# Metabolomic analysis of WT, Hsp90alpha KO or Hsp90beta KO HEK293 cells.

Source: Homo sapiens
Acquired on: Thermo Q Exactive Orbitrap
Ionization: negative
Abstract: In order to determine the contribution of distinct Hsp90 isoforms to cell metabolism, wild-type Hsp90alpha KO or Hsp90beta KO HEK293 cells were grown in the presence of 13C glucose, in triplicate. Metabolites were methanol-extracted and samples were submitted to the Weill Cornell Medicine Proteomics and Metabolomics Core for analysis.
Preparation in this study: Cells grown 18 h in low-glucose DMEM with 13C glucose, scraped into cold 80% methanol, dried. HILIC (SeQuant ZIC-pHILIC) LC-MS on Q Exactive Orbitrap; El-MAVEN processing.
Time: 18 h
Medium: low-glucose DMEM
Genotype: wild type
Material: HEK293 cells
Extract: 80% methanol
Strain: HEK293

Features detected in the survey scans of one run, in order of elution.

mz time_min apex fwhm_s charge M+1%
155.002 8.01 3.1e5 10 - -
274.061 8.01 2.3e5 11 - -
228.085 8.01 1.2e5 11 - -
436.051 8.01 9.4e4 12 - -
255.133 8.01 6.7e4 9 - -
280.078 8.01 6.4e4 15 - -
144.111 8.01 4.8e4 18 - -
313.125 8.01 4.7e4 10 - -
286.078 8.01 4.7e4 11 - -
134.028 8.01 4.2e4 9 - -
206.057 8.01 3.8e4 20 - -
194.057 8.01 3.6e4 12 - -
226.070 8.03 5.1e4 11 - -
92.928 8.03 3.9e4 15 - -
140.010 8.03 3.8e4 7 - -
172.015 8.05 1.1e5 10 - -
258.065 8.05 4.5e4 11 - -
258.052 8.05 4.2e4 27 - -
198.976 8.05 4.0e4 24 - -
189.031 8.05 3.7e4 33 - -
272.045 8.07 3.3e5 12 1 13
354.048 8.07 2.3e5 12 1 14
278.062 8.07 2.2e5 11 - -
114.059 8.07 1.8e5 13 - -
338.071 8.07 1.2e5 15 1 16
116.077 8.07 1.1e5 12 - -
409.090 8.07 8.3e4 11 - -
253.117 8.07 7.7e4 10 - -
116.105 8.07 6.7e4 7 - -
330.004 8.07 6.0e4 10 - -
360.065 8.07 5.3e4 8 - -
116.079 8.07 5.1e4 10 - -
302.055 8.07 4.1e4 6 - -
236.052 8.07 3.5e4 7 - -
254.018 8.07 3.4e4 10 - -
384.058 8.07 3.3e4 12 - -
155.002 8.09 3.1e5 15 - -
256.068 8.09 2.6e5 15 - -
115.053 8.09 1.1e5 13 - -
311.110 8.09 9.5e4 10 - -
168.078 8.09 7.3e4 16 - -
251.101 8.09 6.2e4 7 - -
491.093 8.09 5.7e4 13 - -
119.030 8.09 5.5e4 23 - -
247.093 8.09 5.1e4 8 - -
235.039 8.09 4.9e4 7 - -
212.033 8.09 4.0e4 8 - -
118.042 8.09 3.6e4 16 - -
149.061 8.09 3.4e4 17 - -
94.981 8.09 3.3e4 12 - -
187.038 8.11 1.9e5 11 - -
118.069 8.11 7.1e4 13 - -
327.087 8.11 6.1e4 7 - -
248.000 8.11 5.3e4 11 - -
230.034 8.11 4.9e4 5 - -
189.035 8.11 4.7e4 16 - -
116.039 8.11 4.7e4 11 - -
192.055 8.11 4.6e4 8 - -
241.093 8.11 4.1e4 8 - -
214.057 8.11 3.4e4 8 - -
219.977 8.13 7.7e4 10 - -
154.071 8.13 7.4e4 15 - -
267.997 8.13 6.5e4 7 - -
220.093 8.13 6.3e4 15 - -
126.056 8.13 5.4e4 112 - -
374.044 8.13 5.3e4 5 - -
314.025 8.13 4.7e4 11 - -
299.086 8.13 4.0e4 6 - -
199.072 8.13 3.4e4 10 - -
156.078 8.15 3.3e5 13 - -
211.082 8.15 3.0e5 15 - -
292.042 8.15 2.3e5 8 - -
368.027 8.15 1.1e5 10 - -
128.071 8.15 7.3e4 44 - -
216.099 8.15 7.0e4 12 - -
423.070 8.15 6.2e4 6 - -
261.980 8.15 6.0e4 15 - -
165.019 8.15 4.7e4 6 - -
114.063 8.15 4.4e4 11 - -
244.985 8.15 3.6e4 16 - -
125.044 8.15 3.5e4 69 - -
257.070 8.15 3.5e4 10 - -
188.056 8.15 3.4e4 33 - -
407.092 8.15 3.0e4 6 - -
187.991 8.18 1.6e5 26 - -
232.020 8.18 1.4e5 8 - -
270.971 8.18 4.1e4 6 - -
295.016 8.18 3.6e4 6 - -
165.056 8.18 3.5e4 16 - -
197.067 8.18 3.3e4 8 - -
150.017 8.20 3.4e5 26 - -
437.049 8.20 1.5e5 18 - -
301.042 8.20 1.1e5 17 - -
240.049 8.20 1.1e5 13 - -
325.089 8.20 7.7e4 8 - -
341.066 8.20 6.6e4 9 - -
288.999 8.20 6.1e4 13 - -
443.066 8.20 5.9e4 5 - -
440.023 8.20 5.1e4 7 - -
352.050 8.20 4.8e4 6 - -
287.028 8.20 4.4e4 9 - -
265.080 8.20 4.3e4 9 - -
140.072 8.20 3.9e4 15 - -
492.091 8.20 3.5e4 9 - -
267.096 8.20 3.5e4 9 - -
142.026 8.20 3.4e4 6 - -
178.051 8.20 3.2e4 98 - -
280.104 8.22 3.7e5 12 1 11
337.018 8.22 1.4e5 16 - -
331.000 8.22 9.8e4 94 - -
152.002 8.22 9.2e4 12 - -
515.062 8.22 8.5e4 7 - -
285.120 8.22 8.3e4 10 - -
512.087 8.22 8.0e4 14 - -
273.076 8.22 3.9e4 7 - -
482.026 8.22 3.7e4 5 - -
133.041 8.22 3.6e4 17 - -
273.022 8.22 3.5e4 6 - -
212.086 8.22 3.5e4 10 - -
364.037 8.24 2.6e5 11 1 16
509.044 8.24 8.3e4 10 - -
165.067 8.24 4.7e4 33 - -
131.043 8.24 4.5e4 18 - -
295.025 8.24 4.3e4 12 - -
368.107 8.24 3.9e4 9 - -
214.022 8.24 3.5e4 10 - -
339.068 8.26 2.0e5 15 1 26
358.020 8.26 1.4e5 11 - -
226.012 8.26 1.1e5 22 - -
176.056 8.26 8.3e4 15 - -
199.683 8.26 6.7e4 14 - -
152.029 8.26 5.0e4 23 - -
228.987 8.26 3.9e4 9 - -
388.116 8.26 3.9e4 6 - -
129.032 8.28 3.4e5 15 1 9
295.034 8.28 2.4e5 14 - -
581.111 8.28 2.3e5 11 1 21
127.996 8.28 2.0e5 5 - -
164.012 8.28 1.2e5 12 - -
559.116 8.28 1.2e5 9 1 39
490.093 8.28 9.6e4 11 - -
342.043 8.28 6.9e4 9 - -
214.016 8.28 6.4e4 16 - -
138.031 8.28 6.0e4 57 - -
191.031 8.28 5.7e4 7 - -
82.030 8.28 5.0e4 21 - -
660.074 8.28 4.4e4 7 - -
166.009 8.28 4.2e4 16 - -
575.094 8.30 2.9e5 11 1 23
408.090 8.30 2.7e5 11 1 31
128.042 8.30 2.6e5 14 - -
506.070 8.30 1.7e5 15 1 23
127.998 8.30 1.6e5 9 - -
726.125 8.30 1.2e5 10 - -
247.994 8.30 1.0e5 20 - -
302.051 8.30 6.1e4 7 - -
877.157 8.30 5.7e4 7 - -
488.043 8.30 5.5e4 14 - -
732.141 8.30 5.2e4 9 - -
153.019 8.30 4.8e4 11 - -
139.051 8.32 1.5e5 25 - -
339.123 8.32 1.1e5 16 - -
446.059 8.32 9.6e4 11 - -
421.072 8.32 7.2e4 10 - -
158.046 8.32 6.7e4 113 - -
211.061 8.32 4.5e4 122 - -
338.097 8.32 3.3e4 9 - -
227.961 8.34 3.8e5 12 - -
361.063 8.34 2.9e5 20 1 13
226.003 8.34 9.4e4 23 - -
208.028 8.34 6.8e4 10 - -
657.100 8.34 5.8e4 11 - -
588.076 8.34 4.3e4 11 - -
172.098 8.34 3.5e4 53 - -
177.030 8.34 3.3e4 7 - -
270.047 8.36 1.8e5 21 1 10
237.091 8.36 1.5e5 21 - -
128.015 8.36 6.4e4 10 - -
135.020 8.36 4.3e4 36 - -
253.050 8.36 4.0e4 21 - -
383.045 8.36 3.3e4 11 - -
212.018 8.38 6.1e4 25 - -
275.088 8.38 5.9e4 9 - -
162.982 8.38 4.9e4 127 - -
155.010 8.40 2.4e5 12 1 15
448.095 8.40 2.1e5 7 - -
442.078 8.40 1.0e5 9 - -
373.056 8.40 7.0e4 11 - -
593.105 8.40 5.1e4 6 - -
331.058 8.40 4.8e4 14 - -
599.121 8.40 4.6e4 6 - -
196.023 8.40 4.6e4 32 - -
209.041 8.40 4.0e4 10 - -
426.100 8.40 3.6e4 7 - -
113.162 8.40 3.5e4 6 - -
382.048 8.40 3.4e4 6 - -
466.105 8.42 4.7e4 5 - -
355.029 8.42 4.2e4 5 - -
149.994 8.42 3.8e4 38 - -
124.052 8.42 3.0e4 17 - -
